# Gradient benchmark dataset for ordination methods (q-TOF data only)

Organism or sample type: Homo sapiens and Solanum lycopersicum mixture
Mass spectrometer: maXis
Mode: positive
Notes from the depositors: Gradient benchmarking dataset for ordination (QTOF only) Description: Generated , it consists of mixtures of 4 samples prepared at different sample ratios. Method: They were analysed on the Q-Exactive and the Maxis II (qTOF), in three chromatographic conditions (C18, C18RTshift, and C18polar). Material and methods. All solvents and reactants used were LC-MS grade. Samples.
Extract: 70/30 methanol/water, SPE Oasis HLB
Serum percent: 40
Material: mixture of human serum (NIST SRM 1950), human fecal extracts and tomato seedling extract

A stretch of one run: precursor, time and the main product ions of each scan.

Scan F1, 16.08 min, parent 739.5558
#mz|relative abundance
175.0898|5.44
289.1514|5.30
304.2631|8.43
335.2605|5.64
337.2747|7.00
461.2877|28.22
462.3046|9.58
594.4393|6.32
637.5145|6.26
647.4145|6.39
739.5491|100.00

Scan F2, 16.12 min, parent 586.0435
#mz|relative abundance
103.0079|5.47
110.0758|5.40
268.9861|6.56
331.9480|5.72
365.1877|4.95
373.9539|8.62
391.9792|4.95
393.9709|12.79
411.9845|6.17
413.9763|11.77
455.9863|9.07
475.9899|22.89
493.9951|9.71
496.0014|7.40
557.9201|5.66
558.0213|100.00
559.0272|14.54
586.0461|26.17

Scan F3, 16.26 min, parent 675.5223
#mz|relative abundance
113.0582|5.13
125.0200|6.28
277.2457|8.14
295.1530|4.93
321.2363|21.53
321.2715|7.43
323.2595|9.81
377.2681|100.00
378.2238|5.32
378.2675|13.66
401.2702|12.30
505.4306|4.93
617.4941|5.26
672.5259|13.53
673.5428|8.97
675.5165|40.06

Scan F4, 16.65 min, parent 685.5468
#mz|relative abundance
95.0878|40.96
103.0398|34.81
119.0885|42.29
179.9709|34.81
321.2328|33.93
323.2561|57.26
324.2682|40.96
355.1819|49.77
385.2634|100.00
625.5290|40.96
683.5120|41.84

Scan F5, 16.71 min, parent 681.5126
#mz|relative abundance
299.2304|2.09
401.2674|100.00
402.2681|29.08
403.2680|4.03
579.4788|2.23
681.5038|64.36
